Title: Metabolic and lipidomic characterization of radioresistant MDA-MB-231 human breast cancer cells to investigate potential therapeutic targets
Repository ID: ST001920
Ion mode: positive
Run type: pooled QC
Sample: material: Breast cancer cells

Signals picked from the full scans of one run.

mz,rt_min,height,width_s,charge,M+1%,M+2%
703.4,1.73,2.0e4,7,-,-,-
521.7,1.73,1.6e4,4,-,-,-
641.9,1.73,1.4e4,7,-,-,-
793.2,1.73,1.4e4,4,-,-,-
918.2,1.73,1.3e4,2,-,-,-
773.2,1.73,1.3e4,1,-,-,-
680.3,1.73,1.3e4,1,-,-,-
1039.8,1.73,1.2e4,1,-,-,-
812.3,1.73,1.7e4,12,-,-,-
1168.3,1.73,1.6e4,6,-,-,-
796.9,1.73,1.6e4,4,-,-,-
826.5,1.73,1.5e4,2,-,-,-
580.6,1.73,1.5e4,4,-,-,-
624.2,1.73,1.4e4,2,-,-,-
1041.6,1.73,1.3e4,2,-,-,-
629.2,1.73,1.3e4,1,1,66,-
628.3,1.73,1.2e4,3,-,-,-
1068.7,1.73,1.2e4,1,-,-,-
763.9,1.73,1.2e4,4,-,-,-
747.5,1.73,1.8e4,9,-,-,-
791.0,1.73,1.8e4,11,-,-,-
775.7,1.73,1.8e4,7,-,-,-
766.3,1.73,1.4e4,4,-,-,-
1081.7,1.73,1.3e4,0,1,64,-
1024.3,1.73,1.2e4,2,-,-,-
609.3,1.74,2.4e4,5,-,-,-
850.4,1.74,2.2e4,1,-,-,-
596.1,1.74,2.0e4,5,-,-,-
822.0,1.74,1.9e4,7,-,-,-
834.8,1.74,1.8e4,7,-,-,-
748.3,1.74,1.8e4,2,1,65,-
684.1,1.74,1.7e4,9,-,-,-
705.4,1.74,1.6e4,4,-,-,-
832.0,1.74,1.6e4,6,-,-,-
823.5,1.74,1.4e4,6,-,-,-
791.6,1.74,1.4e4,2,-,-,-
842.4,1.74,1.4e4,5,-,-,-
943.2,1.74,1.3e4,1,-,-,-
616.3,1.74,1.3e4,2,-,-,-
906.4,1.74,1.3e4,1,-,-,-
633.2,1.74,1.3e4,1,-,-,-
752.5,1.74,1.3e4,1,-,-,-
619.1,1.74,1.2e4,4,-,-,-
1063.5,1.74,1.2e4,1,-,-,-
648.9,1.74,1.1e4,3,-,-,-
958.0,1.74,1.1e4,2,-,-,-
835.5,1.74,1.9e4,3,-,-,-
791.1,1.74,1.8e4,6,-,-,-
986.3,1.74,1.7e4,7,-,-,-
600.5,1.74,1.6e4,8,-,-,-
1043.7,1.74,1.6e4,3,-,-,-
600.2,1.74,1.4e4,4,-,-,-
640.3,1.74,1.4e4,9,-,-,-
1039.7,1.74,1.4e4,8,-,-,-
632.8,1.74,1.3e4,1,-,-,-
583.0,1.74,1.2e4,6,-,-,-
1086.4,1.74,1.1e4,1,-,-,-
508.7,1.74,2.4e4,5,1,41,-
577.1,1.74,2.3e4,9,-,-,-
1035.8,1.74,2.1e4,3,-,-,-
597.2,1.74,1.4e4,1,-,-,-
1057.3,1.74,1.4e4,7,-,-,-
770.4,1.74,1.3e4,4,-,-,-
821.6,1.74,1.2e4,1,-,-,-
1070.4,1.74,1.1e4,3,-,-,-
716.4,1.74,1.1e4,2,-,-,-
810.5,1.74,2.3e4,7,-,-,-
782.8,1.74,1.9e4,3,-,-,-
625.0,1.74,1.9e4,5,-,-,-
730.5,1.74,1.7e4,4,1,75,-
830.1,1.74,1.5e4,1,-,-,-
837.2,1.74,1.4e4,1,-,-,-
639.4,1.74,1.2e4,1,-,-,-
1043.0,1.74,1.1e4,5,-,-,-
910.3,1.74,1.1e4,1,-,-,-
806.8,1.74,1.1e4,1,-,-,-
577.0,1.74,2.2e4,14,-,-,-
612.3,1.74,2.1e4,9,-,-,-
1036.1,1.74,1.9e4,1,-,-,-
792.5,1.74,1.9e4,7,-,-,-
813.8,1.74,1.5e4,13,-,-,-
676.6,1.74,1.4e4,3,-,-,-
742.5,1.74,1.4e4,4,1,68,-
669.1,1.74,1.3e4,2,1,69,-
614.1,1.74,1.3e4,1,-,-,-
630.6,1.74,1.3e4,2,-,-,-
825.7,1.74,1.3e4,1,-,-,-
1032.5,1.74,1.3e4,1,-,-,-
627.6,1.74,1.3e4,1,-,-,-
780.9,1.74,1.1e4,3,-,-,-
758.1,1.75,2.4e4,3,-,-,-
808.4,1.75,2.1e4,6,-,-,-
823.3,1.75,2.0e4,6,-,-,-
774.9,1.75,1.7e4,4,-,-,-
823.9,1.75,1.6e4,13,-,-,-
842.9,1.75,1.5e4,5,-,-,-
1088.2,1.75,1.2e4,2,-,-,-
1069.2,1.75,1.2e4,1,-,-,-
634.0,1.75,1.1e4,1,-,-,-
702.4,1.75,1.1e4,1,-,-,-
809.2,1.75,2.1e4,5,-,-,-
687.3,1.75,1.9e4,7,-,-,-
1044.7,1.75,1.7e4,2,-,-,-
840.7,1.75,1.4e4,1,-,-,-
1039.7,1.75,1.4e4,4,1,99,-
567.1,1.75,1.3e4,2,-,-,-
794.1,1.75,1.3e4,2,-,-,-
1031.3,1.75,1.2e4,1,-,-,-
677.3,1.75,1.1e4,1,-,-,-
1129.6,1.75,1.1e4,1,-,-,-
1014.4,1.75,2.3e4,11,-,-,-
799.3,1.75,2.2e4,2,-,-,-
606.8,1.75,1.9e4,10,-,-,-
768.2,1.75,1.5e4,1,-,-,-
1020.7,1.75,1.2e4,1,-,-,-
1005.6,1.75,1.2e4,1,-,-,-
618.1,1.75,1.2e4,1,-,-,-
705.8,1.75,1.1e4,1,-,-,-
677.0,1.75,2.4e4,1,-,-,-
768.7,1.75,2.2e4,2,-,-,-
816.2,1.75,2.2e4,5,-,-,-
763.0,1.75,1.9e4,13,-,-,-
607.5,1.75,1.8e4,10,-,-,-
535.2,1.75,1.7e4,2,-,-,-
671.7,1.75,1.6e4,2,1,62,-
777.5,1.75,1.6e4,3,-,-,-
1071.9,1.75,1.4e4,9,-,-,-
757.6,1.75,1.4e4,1,-,-,-
644.9,1.75,1.2e4,2,-,-,-
606.1,1.75,1.1e4,1,-,-,-
1027.7,1.75,1.1e4,1,-,-,-
641.0,1.75,2.2e4,12,-,-,-
685.1,1.75,1.7e4,6,-,-,-
614.6,1.75,1.7e4,6,-,-,-
522.7,1.75,1.6e4,7,-,-,-
833.9,1.75,1.6e4,4,-,-,-
730.5,1.75,1.6e4,6,-,-,-
580.1,1.75,1.5e4,2,-,-,-
777.3,1.75,1.4e4,1,1,68,-
718.8,1.75,1.3e4,1,-,-,-
848.7,1.75,1.1e4,2,-,-,-
768.4,1.76,2.4e4,8,-,-,-
896.0,1.76,2.4e4,8,-,-,-
1014.2,1.76,2.4e4,3,-,-,-
1036.9,1.76,2.1e4,2,1,56,-
719.7,1.76,1.8e4,3,-,-,-
747.6,1.76,1.7e4,3,-,-,-
1042.6,1.76,1.6e4,6,-,-,-
810.1,1.76,1.6e4,6,-,-,-
811.8,1.76,1.6e4,4,-,-,-
671.3,1.76,1.5e4,8,-,-,-
591.6,1.76,1.4e4,3,-,-,-
842.6,1.76,1.3e4,2,-,-,-
984.8,1.76,1.3e4,2,-,-,-
918.9,1.76,1.2e4,1,-,-,-
1044.3,1.76,1.1e4,2,1,100,-
848.3,1.76,1.1e4,1,-,-,-
673.3,1.76,1.1e4,1,-,-,-
579.7,1.76,2.1e4,12,-,-,-
808.6,1.76,2.1e4,6,-,-,-
834.4,1.76,1.7e4,7,-,-,-
750.4,1.76,1.5e4,7,-,-,-
1070.5,1.76,1.4e4,5,-,-,-
1059.4,1.76,1.4e4,1,1,54,-
894.9,1.76,1.3e4,1,-,-,-
725.5,1.76,1.3e4,1,-,-,-
1019.5,1.76,1.2e4,3,-,-,-
721.6,1.76,1.9e4,3,-,-,-
590.9,1.76,1.9e4,6,-,-,-
790.6,1.76,1.9e4,3,-,-,-
822.7,1.76,1.8e4,6,-,-,-
896.7,1.76,1.7e4,6,-,-,-
1008.3,1.76,1.4e4,4,-,-,-
1072.5,1.76,1.4e4,3,-,-,-
631.2,1.76,1.3e4,2,-,-,-
1058.5,1.76,1.2e4,2,-,-,-
1053.0,1.76,1.1e4,1,-,-,-
630.2,1.76,1.1e4,1,-,-,-
987.3,1.76,2.2e4,1,-,-,-
615.0,1.76,2.2e4,11,-,-,-
896.5,1.76,2.0e4,6,-,-,-
796.5,1.76,2.0e4,8,-,-,-
806.5,1.76,1.8e4,10,-,-,-
895.3,1.76,1.7e4,2,-,-,-
1058.1,1.76,1.7e4,2,-,-,-
1039.1,1.76,1.6e4,6,1,82,-
780.5,1.76,1.6e4,5,-,-,-
825.7,1.76,1.4e4,0,-,-,-
601.2,1.76,1.1e4,1,-,-,-
1131.9,1.76,1.1e4,1,-,-,-
820.7,1.76,2.2e4,4,-,-,-
613.3,1.76,1.8e4,2,-,-,-
960.5,1.76,1.7e4,3,-,-,-
776.3,1.76,1.7e4,6,-,-,-
776.8,1.76,1.6e4,7,-,-,-
596.6,1.76,1.6e4,2,-,-,-
827.0,1.76,1.5e4,2,-,-,-
944.3,1.76,1.4e4,3,-,-,-
533.2,1.76,1.3e4,3,-,-,-
534.9,1.76,1.2e4,2,-,-,-
